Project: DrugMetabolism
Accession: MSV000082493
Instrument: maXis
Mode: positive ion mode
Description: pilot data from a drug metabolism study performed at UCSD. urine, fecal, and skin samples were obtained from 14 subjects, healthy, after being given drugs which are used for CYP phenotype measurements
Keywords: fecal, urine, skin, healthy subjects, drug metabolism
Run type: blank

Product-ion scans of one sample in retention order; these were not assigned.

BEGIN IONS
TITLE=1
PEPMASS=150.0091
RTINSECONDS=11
105.0287 100
131.9266 82
END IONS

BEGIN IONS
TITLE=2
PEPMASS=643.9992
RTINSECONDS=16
640.9899 100
622.0206 84
498.8507 81
640.7642 77
549.7657 74
564.8770 74
305.2447 71
398.7876 71
549.0349 71
309.8867 68
END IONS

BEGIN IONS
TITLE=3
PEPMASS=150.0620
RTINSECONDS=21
150.0604 100
128.9654 36
122.0199 28
105.0306 20
132.0020 20
END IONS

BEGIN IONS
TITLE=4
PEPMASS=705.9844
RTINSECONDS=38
644.0108 100
645.0185 29
365.1316 11
570.8287 8
384.8564 7
622.0244 7
579.9357 6
685.4445 6
535.1554 5
657.6975 5
END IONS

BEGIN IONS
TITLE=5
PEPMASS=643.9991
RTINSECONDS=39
602.0154 100
641.5208 69
559.7175 38
445.5069 32
348.9648 30
528.9866 30
334.9301 29
453.4963 29
317.8997 27
476.0864 26
END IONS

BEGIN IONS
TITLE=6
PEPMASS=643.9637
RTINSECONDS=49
641.0063 100
602.0150 93
602.0716 71
430.9875 56
564.5917 49
620.9655 49
527.9944 47
607.7458 47
349.9616 44
200.8889 40
END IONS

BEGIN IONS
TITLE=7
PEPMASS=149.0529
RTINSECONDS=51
149.0566 100
105.0291 10
132.0009 8
130.0057 4
131.9860 4
84.9527 4
106.8918 3
93.0686 3
END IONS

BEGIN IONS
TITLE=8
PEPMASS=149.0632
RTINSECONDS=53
105.0306 100
139.0381 51
132.9787 30
133.9574 25
END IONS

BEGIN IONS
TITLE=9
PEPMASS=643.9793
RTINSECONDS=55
602.0295 100
641.4980 66
387.0643 48
567.1567 37
365.1401 34
503.7375 29
396.9880 27
640.9941 27
581.7170 25
498.7618 22
END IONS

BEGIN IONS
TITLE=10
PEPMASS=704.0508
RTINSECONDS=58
644.0092 100
645.0068 27
645.0444 13
84.9045 8
332.9514 7
465.0334 7
649.2979 7
389.0461 7
426.9242 7
288.9247 7
END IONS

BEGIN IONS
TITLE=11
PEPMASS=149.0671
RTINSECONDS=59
105.0323 100
133.0777 49
110.0035 44
END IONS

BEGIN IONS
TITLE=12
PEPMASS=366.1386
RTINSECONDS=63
366.1370 100
339.9423 18
217.9379 17
251.9146 14
315.8828 13
269.0599 12
135.0002 10
215.0338 9
261.9555 9
END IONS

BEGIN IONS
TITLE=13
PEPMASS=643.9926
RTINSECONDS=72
602.0200 100
385.3748 53
337.1021 41
367.8092 37
464.9148 35
508.8966 35
586.6821 34
622.0457 32
608.9796 31
630.9869 31
END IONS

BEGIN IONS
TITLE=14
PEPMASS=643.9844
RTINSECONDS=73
641.0021 100
447.0776 46
582.8527 46
443.7943 44
329.9995 42
485.8909 42
337.1101 41
581.0261 39
636.6193 39
554.2714 37
END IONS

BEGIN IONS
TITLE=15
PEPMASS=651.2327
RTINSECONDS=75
337.1079 100
338.1112 15
339.1095 13
378.2813 6
217.0491 4
549.7366 4
568.8452 4
115.0361 4
339.0381 4
407.0072 3
END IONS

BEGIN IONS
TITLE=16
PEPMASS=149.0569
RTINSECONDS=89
149.0556 100
105.0310 12
145.0063 9
127.0380 7
100.0405 7
END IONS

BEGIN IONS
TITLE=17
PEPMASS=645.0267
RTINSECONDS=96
532.4898 100
624.2894 97
602.7958 78
545.7678 75
556.8909 75
600.7876 75
337.1080 72
609.7812 72
556.2473 66
499.8163 63
END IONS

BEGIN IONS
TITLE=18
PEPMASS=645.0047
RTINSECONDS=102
645.0122 100
450.7912 30
488.9666 30
337.1091 24
500.8024 19
562.0208 18
525.8557 17
550.3123 17
446.8257 16
417.0883 15
END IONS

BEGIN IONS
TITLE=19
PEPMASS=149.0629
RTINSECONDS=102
132.0013 100
130.0774 59
105.0260 43
END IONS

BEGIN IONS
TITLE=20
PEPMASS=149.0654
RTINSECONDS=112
105.0273 100
119.9430 64
131.9998 45
130.9612 38
END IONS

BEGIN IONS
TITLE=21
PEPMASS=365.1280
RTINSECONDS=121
273.0797 100
336.3938 92
301.0501 89
358.0368 65
265.0004 62
345.1534 62
270.9365 57
348.9323 57
336.8992 54
343.8775 51
END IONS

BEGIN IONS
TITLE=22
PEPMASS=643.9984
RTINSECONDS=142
641.0049 100
641.4975 69
532.4395 42
471.9196 41
602.0212 35
412.0941 34
540.9905 32
498.8352 30
477.7928 29
430.0235 27
END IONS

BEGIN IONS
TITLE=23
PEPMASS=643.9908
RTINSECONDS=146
641.4955 100
602.0092 86
495.8852 73
542.0981 68
334.0966 62
361.0956 57
514.2377 57
571.4005 57
574.9970 54
399.1190 50
END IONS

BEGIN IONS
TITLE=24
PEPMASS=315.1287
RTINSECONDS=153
149.0572 100
150.0601 16
105.0295 12
149.0192 5
281.9296 5
279.1876 4
262.0209 4
313.1701 4
313.2083 3
252.9192 3
END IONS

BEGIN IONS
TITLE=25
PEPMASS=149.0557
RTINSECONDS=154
149.0568 100
105.0306 18
END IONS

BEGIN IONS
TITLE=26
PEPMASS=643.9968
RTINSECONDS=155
640.9987 100
495.4109 80
178.9957 69
438.0177 61
498.3533 59
519.5602 59
568.5187 57
187.9823 51
473.7934 51
613.1104 51
END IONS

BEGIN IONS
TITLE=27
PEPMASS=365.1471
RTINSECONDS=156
243.1063 100
339.9738 79
255.2425 76
254.8827 68
346.9319 63
210.1592 58
289.8088 58
309.0404 55
334.1013 47
339.2283 45
END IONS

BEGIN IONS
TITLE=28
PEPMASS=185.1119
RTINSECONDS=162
185.1131 100
173.0282 13
127.0903 9
181.9438 8
123.0750 7
161.9715 7
84.9539 7
116.9272 7
162.0001 6
142.1583 6
END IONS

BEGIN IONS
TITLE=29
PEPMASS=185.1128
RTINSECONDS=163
185.1115 100
163.1118 14
164.1166 11
159.9609 10
142.9768 10
143.9603 10
182.0318 9
168.9241 9
170.0581 8
131.9502 7
END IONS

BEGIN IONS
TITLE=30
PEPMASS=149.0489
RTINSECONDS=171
105.0282 100
131.9964 31
106.0284 21
129.9449 16
130.9644 16
130.0060 15
END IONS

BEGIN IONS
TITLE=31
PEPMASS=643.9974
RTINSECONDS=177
644.0056 100
602.0247 37
149.0584 13
533.8192 8
566.2264 8
419.7902 7
476.0093 7
393.9933 7
345.3728 6
460.9905 6
END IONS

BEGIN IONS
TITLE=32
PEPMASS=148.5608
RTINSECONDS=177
85.0594 100
132.0006 95
107.9946 89
END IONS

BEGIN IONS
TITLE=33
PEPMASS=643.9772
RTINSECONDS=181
595.6140 100
320.0619 90
556.5673 88
621.9194 88
592.3876 75
433.0493 72
514.4828 72
544.5425 72
337.9872 68
116.0648 62
END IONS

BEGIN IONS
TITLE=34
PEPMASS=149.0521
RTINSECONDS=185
105.0296 100
92.0113 69
107.0197 57
132.0023 45
END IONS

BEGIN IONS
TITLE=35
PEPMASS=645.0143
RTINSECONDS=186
645.0120 100
492.8822 78
603.0264 75
177.1844 71
330.9543 71
506.2670 69
287.1637 61
495.0071 55
266.9399 53
339.1337 53
END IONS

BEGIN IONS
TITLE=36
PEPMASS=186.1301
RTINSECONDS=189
163.1129 100
127.0909 17
186.1294 15
181.1269 14
145.1002 12
128.9771 9
138.9874 9
143.0828 9
107.0508 9
128.0933 8
END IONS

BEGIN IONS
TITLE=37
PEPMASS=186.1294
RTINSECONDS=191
163.1129 100
145.1009 46
127.0894 23
181.1234 22
127.0673 10
107.0472 10
186.1322 10
149.0087 9
83.0785 9
105.0302 9
END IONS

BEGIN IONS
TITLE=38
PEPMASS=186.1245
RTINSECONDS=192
163.1116 100
145.1025 15
181.1230 15
163.0056 10
127.0883 8
75.0275 6
162.0097 6
144.9902 5
131.9640 4
165.0769 4
END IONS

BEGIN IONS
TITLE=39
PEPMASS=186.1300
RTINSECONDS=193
163.1124 100
186.1285 39
145.1010 37
121.0654 25
144.9922 19
107.0467 13
181.1243 13
75.0203 10
163.0115 9
171.0480 7
END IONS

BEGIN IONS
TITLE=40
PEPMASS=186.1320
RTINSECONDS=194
163.1114 100
145.1001 29
181.1191 25
127.0919 15
75.0223 14
164.1118 14
145.9245 9
162.9951 8
176.0452 6
84.9553 6
END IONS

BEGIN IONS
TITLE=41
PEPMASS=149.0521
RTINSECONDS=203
105.0338 100
144.0305 80
76.0251 56
132.0012 53
END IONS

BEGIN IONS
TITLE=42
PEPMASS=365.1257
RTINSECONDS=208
339.0252 100
295.9751 83
311.9633 80
314.0327 80
328.0866 69
341.8125 69
341.2489 66
209.0746 63
244.0958 51
363.1556 49
END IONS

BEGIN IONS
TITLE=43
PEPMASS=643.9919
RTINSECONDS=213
503.0243 100
494.7199 93
521.7993 84
641.5003 81
408.9883 72
602.0135 72
461.4941 70
578.0430 63
596.8951 60
342.2066 58
END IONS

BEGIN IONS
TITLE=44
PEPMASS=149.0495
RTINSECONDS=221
105.0269 100
102.0771 40
119.0324 40
END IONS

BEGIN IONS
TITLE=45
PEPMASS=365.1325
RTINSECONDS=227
365.1356 100
237.0356 5
290.9011 5
90.9714 4
272.8555 4
245.9889 4
320.0812 4
243.0891 4
299.0874 4
207.0225 3
END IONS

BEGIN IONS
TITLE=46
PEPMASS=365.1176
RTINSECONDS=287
197.0123 100
253.1745 88
273.1181 81
343.0199 77
243.9439 73
END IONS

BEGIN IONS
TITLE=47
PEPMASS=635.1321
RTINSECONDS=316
635.1255 100
633.4568 35
135.0666 15
99.0738 10
229.1191 10
633.1338 9
593.0370 9
618.9917 8
497.0052 7
357.0696 7
END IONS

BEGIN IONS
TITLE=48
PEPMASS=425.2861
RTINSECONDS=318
425.2876 100
243.8517 8
365.2895 8
423.1514 8
360.7614 7
180.9884 7
184.0365 7
378.3143 6
113.0564 6
251.0823 6
END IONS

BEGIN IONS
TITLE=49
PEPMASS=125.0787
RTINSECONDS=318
125.0811 100
115.9611 48
END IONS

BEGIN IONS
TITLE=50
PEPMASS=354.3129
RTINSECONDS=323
331.3032 100
354.3174 61
332.3054 24
313.2895 20
77.0021 12
295.2879 12
147.0782 11
123.1204 11
101.0351 10
93.0308 8
END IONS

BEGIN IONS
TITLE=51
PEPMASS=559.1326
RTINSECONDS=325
559.1309 100
357.0624 4
373.1003 2
286.0170 2
302.0521 2
227.0419 2
225.0578 1
299.0649 1
226.0615 1
372.1167 1
END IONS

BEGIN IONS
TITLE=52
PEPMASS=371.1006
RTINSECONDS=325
355.0726 100
285.0097 62
286.0073 28
356.0732 27
267.0016 26
287.0060 13
281.0501 12
303.0256 11
300.0452 9
339.0473 7
END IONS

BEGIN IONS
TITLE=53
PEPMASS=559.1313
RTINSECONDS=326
559.1320 100
373.0976 4
357.0701 2
223.0611 2
375.1045 1
374.0929 1
225.0623 1
371.0997 1
355.0677 1
356.0752 1
END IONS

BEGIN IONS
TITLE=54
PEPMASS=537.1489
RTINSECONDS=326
355.0692 100
371.1003 84
356.0691 66
223.0632 57
224.0615 38
267.0000 36
373.0958 34
372.1014 31
299.0614 25
285.0070 21
END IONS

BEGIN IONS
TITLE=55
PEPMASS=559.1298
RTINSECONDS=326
559.1292 100
357.0682 8
225.0659 3
225.0414 3
224.0674 3
548.6528 3
337.1014 3
463.8641 2
263.1531 2
373.0899 2
END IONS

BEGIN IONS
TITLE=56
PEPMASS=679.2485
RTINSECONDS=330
365.1343 100
337.1020 25
366.1257 22
637.4247 10
435.0641 7
676.9320 7
344.1488 7
338.1057 7
471.0128 7
663.0593 6
END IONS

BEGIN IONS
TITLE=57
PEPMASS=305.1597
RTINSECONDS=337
305.1568 100
289.2365 11
181.9169 11
303.2432 10
182.8894 9
266.1638 9
281.8959 9
303.1945 9
303.1513 8
184.8927 8
END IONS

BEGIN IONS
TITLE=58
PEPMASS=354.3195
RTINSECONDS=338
331.3071 100
354.3220 73
313.2880 46
76.9991 23
332.3104 23
117.0709 19
147.0774 18
95.0078 15
306.0217 11
331.2063 11
END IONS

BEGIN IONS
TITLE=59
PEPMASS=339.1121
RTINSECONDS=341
337.1036 100
339.1089 10
249.1379 2
END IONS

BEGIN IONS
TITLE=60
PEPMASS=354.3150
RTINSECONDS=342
331.3036 100
354.3164 70
313.2958 27
131.0862 16
314.2903 12
295.2811 11
115.9623 10
121.0658 10
333.3178 9
332.3022 8
END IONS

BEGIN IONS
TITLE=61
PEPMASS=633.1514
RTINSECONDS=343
633.1476 100
337.1012 10
586.0838 9
373.1019 8
235.9523 6
228.0409 6
545.2975 6
339.1132 6
353.3055 5
353.4143 5
END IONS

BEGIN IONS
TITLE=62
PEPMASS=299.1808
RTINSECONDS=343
299.1831 100
236.8770 10
253.2480 10
90.9711 8
297.2423 7
253.2873 7
258.9122 6
203.1058 6
233.9030 6
76.9242 5
END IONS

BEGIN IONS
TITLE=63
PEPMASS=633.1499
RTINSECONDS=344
633.1489 100
373.1005 8
371.0985 5
357.0664 4
447.1230 3
223.0639 3
356.0707 3
374.1035 2
299.0773 2
225.0605 2
END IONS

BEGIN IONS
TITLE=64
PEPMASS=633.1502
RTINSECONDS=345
633.1507 100
357.0688 5
373.0974 4
372.0983 3
223.0703 2
355.0685 2
374.0966 2
301.0587 2
224.0646 2
225.0591 2
END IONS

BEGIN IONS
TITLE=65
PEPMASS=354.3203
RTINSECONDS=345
331.3040 100
354.3153 75
332.3025 27
313.2902 22
314.2934 21
75.0185 11
76.9975 11
303.2708 10
76.0215 9
131.0819 9
END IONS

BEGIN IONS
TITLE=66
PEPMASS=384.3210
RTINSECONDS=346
338.3638 100
128.1013 90
382.3765 90
155.1462 86
351.2930 86
147.1130 76
185.1722 76
329.1694 76
379.8123 72
207.1228 69
END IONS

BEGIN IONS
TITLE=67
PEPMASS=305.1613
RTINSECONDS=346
298.9022 100
132.9309 74
303.1482 62
190.0218 57
248.0791 55
275.8929 53
303.2189 53
290.8864 49
174.9519 43
252.8977 38
END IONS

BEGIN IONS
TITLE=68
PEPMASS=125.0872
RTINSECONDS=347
83.0548 100
116.9677 61
115.9595 37
84.0581 21
END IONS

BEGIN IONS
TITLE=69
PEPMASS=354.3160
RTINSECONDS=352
331.2988 100
313.2912 36
354.3202 36
131.0875 24
332.3033 24
76.9995 15
295.2787 14
314.3035 9
209.2125 8
153.0904 8
END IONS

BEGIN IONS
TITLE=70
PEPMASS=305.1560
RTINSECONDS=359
305.1562 100
303.1350 11
263.8230 9
225.8617 9
249.8930 8
264.8841 7
240.8575 5
256.8802 5
207.1723 4
END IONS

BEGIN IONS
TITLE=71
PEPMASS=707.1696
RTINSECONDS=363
707.1708 100
299.0782 8
372.1057 7
356.0694 7
365.1350 6
373.0925 6
448.1145 6
337.1003 5
300.0585 5
357.0705 4
END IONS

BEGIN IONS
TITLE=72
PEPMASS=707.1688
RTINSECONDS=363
707.1698 100
373.1028 6
372.0947 4
357.0725 4
446.1225 4
225.0420 3
371.0980 3
447.1212 3
300.0707 3
355.0719 2
END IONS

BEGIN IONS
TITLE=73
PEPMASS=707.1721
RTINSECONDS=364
707.1696 100
365.1332 23
371.1005 14
446.1165 11
338.1020 10
431.0919 10
447.1283 9
445.1197 8
207.0291 7
268.8197 7
END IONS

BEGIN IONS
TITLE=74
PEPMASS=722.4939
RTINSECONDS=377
663.4568 100
664.4609 50
495.2658 46
607.3912 45
685.4303 34
117.0869 31
551.3287 29
233.1739 21
608.3802 19
175.1293 18
END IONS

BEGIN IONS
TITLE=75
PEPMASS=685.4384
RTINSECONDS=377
685.4413 100
443.2180 6
337.1078 5
119.9506 5
190.8993 4
643.3657 4
149.0595 3
496.2487 3
137.1047 3
660.4932 3
END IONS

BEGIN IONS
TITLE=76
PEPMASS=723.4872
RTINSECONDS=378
663.4537 100
607.3887 76
685.4351 47
664.4555 43
551.3287 42
233.1740 22
608.3965 20
495.2591 19
665.4648 13
552.3307 11
END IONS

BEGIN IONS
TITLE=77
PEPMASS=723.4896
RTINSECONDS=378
663.4538 100
685.4365 50
664.4597 40
607.3937 36
551.3285 29
495.2663 25
608.3947 16
439.2044 13
665.4565 12
686.4375 11
END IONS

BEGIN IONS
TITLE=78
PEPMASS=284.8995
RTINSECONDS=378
261.8930 100
233.8985 41
251.9085 37
238.8781 34
263.8932 25
234.9019 22
281.8930 17
245.8781 14
262.8958 14
243.8756 12
END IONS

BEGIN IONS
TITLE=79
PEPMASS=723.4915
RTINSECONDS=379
663.4529 100
664.4594 41
607.3941 37
685.4370 30
551.3296 28
495.2671 17
608.3994 16
686.4383 14
552.3293 13
665.4625 7
END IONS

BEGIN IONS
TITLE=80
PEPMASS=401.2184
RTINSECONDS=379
352.6777 100
378.0022 37
390.2138 27
360.1903 26
353.1809 22
389.7081 19
367.9916 15
354.1804 15
325.1479 15
179.9765 15
END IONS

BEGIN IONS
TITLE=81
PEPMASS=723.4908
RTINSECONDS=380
663.4526 100
664.4576 37
685.4412 31
607.3915 29
551.3268 17
495.2650 16
686.4384 15
665.4628 10
552.3334 9
439.2043 9
END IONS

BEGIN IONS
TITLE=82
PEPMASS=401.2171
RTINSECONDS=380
352.6796 100
353.1803 20
353.6719 19
368.0014 12
355.1946 11
354.1744 11
387.0045 10
115.9596 8
361.6909 8
262.0554 8
END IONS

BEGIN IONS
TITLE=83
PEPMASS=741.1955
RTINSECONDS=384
299.0621 100
429.0876 50
503.1101 44
355.0684 41
281.0524 37
359.0243 31
430.0874 30
415.0370 28
239.0937 28
300.0599 26
END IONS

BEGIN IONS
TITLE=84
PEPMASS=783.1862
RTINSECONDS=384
781.1901 100
783.1844 40
124.0801 8
117.0871 7
337.1078 6
239.0881 5
663.4578 5
224.0628 5
433.0784 5
768.4211 5
END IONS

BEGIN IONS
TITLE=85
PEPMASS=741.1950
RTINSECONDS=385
299.0599 100
503.1062 67
429.0904 39
415.0369 33
300.0598 31
359.0297 27
355.0719 27
504.1080 26
301.0583 26
239.0927 25
END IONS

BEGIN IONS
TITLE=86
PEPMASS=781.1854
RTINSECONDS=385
781.1880 100
355.0695 22
225.0459 19
281.0524 14
297.0780 14
372.0944 12
373.0805 11
446.1278 11
430.0945 11
371.0939 11
END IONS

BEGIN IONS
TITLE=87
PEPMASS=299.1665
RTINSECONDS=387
211.1395 100
239.1455 100
149.9562 79
149.1040 68
223.1591 64
159.9681 61
260.9080 61
END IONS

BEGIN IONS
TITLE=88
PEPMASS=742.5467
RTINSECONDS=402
117.0872 100
175.1306 82
233.1749 54
166.1255 43
291.2151 38
108.0800 33
115.0722 22
137.1028 19
350.2632 16
157.1195 15
END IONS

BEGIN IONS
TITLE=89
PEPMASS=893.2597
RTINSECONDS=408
355.0679 100
371.1012 62
299.0633 36
356.0711 35
372.0991 29
445.1185 28
446.1172 25
429.0840 24
223.0632 24
297.0803 21
END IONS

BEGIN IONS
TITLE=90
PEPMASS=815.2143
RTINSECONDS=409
355.0700 100
356.0644 35
299.0610 34
357.0685 31
429.0916 26
239.0943 23
503.1132 17
415.0348 17
358.0677 14
281.0490 11
END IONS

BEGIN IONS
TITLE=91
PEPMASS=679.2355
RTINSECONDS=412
365.1349 100
337.1036 57
366.1366 25
338.0996 9
223.0875 7
418.2955 6
502.2618 5
123.1122 5
365.0984 5
297.1660 5
END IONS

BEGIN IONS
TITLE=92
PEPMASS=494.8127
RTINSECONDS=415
489.8060 100
426.7940 56
381.7995 25
453.7741 23
471.7952 20
490.8106 18
424.8003 17
493.2255 14
487.8149 13
301.8260 13
END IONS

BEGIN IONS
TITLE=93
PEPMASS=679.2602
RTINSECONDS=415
365.1363 100
337.1073 56
366.1417 32
338.1066 15
243.8244 6
293.1901 6
180.9686 6
310.7853 6
600.8359 5
663.4570 5
END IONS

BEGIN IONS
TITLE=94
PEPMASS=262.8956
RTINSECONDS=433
261.1282 100
251.9102 9
235.8981 9
238.8784 6
253.9040 5
209.0017 5
233.9054 5
116.9659 4
217.1093 3
240.8741 3
END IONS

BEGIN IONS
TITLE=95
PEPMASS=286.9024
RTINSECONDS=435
261.8903 100
263.8886 89
262.8943 70
233.8953 42
281.8977 39
235.8913 36
264.8891 32
238.8773 30
243.8810 29
244.8824 28
END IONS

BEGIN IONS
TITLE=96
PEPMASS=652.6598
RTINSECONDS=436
337.1054 100
338.1093 15
634.6417 14
652.6666 7
635.6545 5
339.1078 5
302.2960 4
284.2945 3
235.1207 3
369.4031 3
END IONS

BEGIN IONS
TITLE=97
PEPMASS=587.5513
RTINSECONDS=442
587.5534 100
586.0499 9
213.1077 8
508.5385 7
245.9439 6
177.1510 6
434.9922 6
137.0955 6
472.9568 5
338.0855 5
END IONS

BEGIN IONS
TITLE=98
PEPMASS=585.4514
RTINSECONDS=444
585.4462 100
329.9596 10
418.9714 9
518.7115 9
290.9214 8
396.9862 8
237.1425 8
304.9101 8
414.7250 8
246.9140 7
END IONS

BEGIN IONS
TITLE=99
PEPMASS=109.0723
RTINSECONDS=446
109.0716 100
99.5130 10
97.5093 7
END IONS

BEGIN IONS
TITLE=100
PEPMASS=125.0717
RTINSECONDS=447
125.0757 100
115.9600 35
116.9693 10
84.0383 5
74.9319 3
97.0699 3
84.9444 3
112.9471 3
102.9561 3
82.0596 2
END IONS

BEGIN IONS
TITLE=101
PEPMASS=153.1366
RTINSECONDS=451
153.1349 100
136.9479 6
105.0633 4
112.0825 4
135.0657 4
118.9480 4
135.9217 4
111.9238 3
82.9328 3
110.0655 3
END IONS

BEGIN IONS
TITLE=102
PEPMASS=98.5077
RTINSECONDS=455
86.9996 100
96.0036 39
97.0051 29
87.9995 14
95.0088 10
END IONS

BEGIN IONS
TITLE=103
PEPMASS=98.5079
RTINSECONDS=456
86.9987 100
96.0047 84
97.0045 19
88.0001 17
77.9929 15
86.0070 6
82.9904 4
83.0219 4
82.0508 3
90.9397 3
END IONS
